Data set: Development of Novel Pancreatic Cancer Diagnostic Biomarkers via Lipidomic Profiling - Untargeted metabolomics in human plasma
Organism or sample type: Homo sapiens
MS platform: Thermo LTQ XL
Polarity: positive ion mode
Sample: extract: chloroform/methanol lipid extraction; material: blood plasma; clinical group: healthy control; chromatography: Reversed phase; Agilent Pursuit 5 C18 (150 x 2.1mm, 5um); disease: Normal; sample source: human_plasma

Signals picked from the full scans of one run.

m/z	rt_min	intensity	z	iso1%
185.116	0.46	3.7e5	-	-
149.022	0.67	5.1e5	-	-
121.122	0.89	3.0e7	-	-
149.022	0.98	5.3e5	-	-
185.116	1.01	4.1e5	-	-
115.218	1.02	5.7e5	-	-
121.121	1.03	4.1e7	-	-
62.067	1.04	5.1e5	-	-
138.906	1.09	1.1e6	-	-
162.112	1.10	2.5e6	-	-
204.122	1.10	1.2e6	-	-
114.065	1.10	1.2e6	-	-
96.921	1.10	9.0e5	-	-
80.947	1.11	1.7e6	-	-
203.052	1.12	8.0e6	-	-
118.086	1.14	3.5e6	-	-
116.070	1.14	1.3e6	-	-
83.046	1.14	6.0e6	-	-
136.047	1.14	1.1e6	-	-
301.140	1.18	2.7e6	-	-
281.171	1.19	2.7e6	-	-
140.067	1.19	1.1e6	-	-
219.025	1.22	3.4e6	-	-
242.924	1.22	1.5e6	-	-
115.036	1.23	9.3e5	-	-
90.976	1.25	3.5e6	-	-
158.963	1.25	3.3e6	-	-
226.950	1.25	2.9e6	-	-
106.950	1.25	1.3e6	-	-
174.937	1.25	9.5e5	-	-
157.083	1.27	1.9e6	-	-
414.213	1.32	1.5e6	-	-
132.101	1.33	8.7e6	-	-
166.085	1.33	2.4e6	-	-
245.135	1.36	2.2e6	-	-
145.016	1.38	1.5e6	-	-
205.074	1.40	1.6e6	-	-
212.067	1.43	1.2e6	-	-
190.085	1.44	1.7e6	-	-
229.140	1.50	2.8e6	-	-
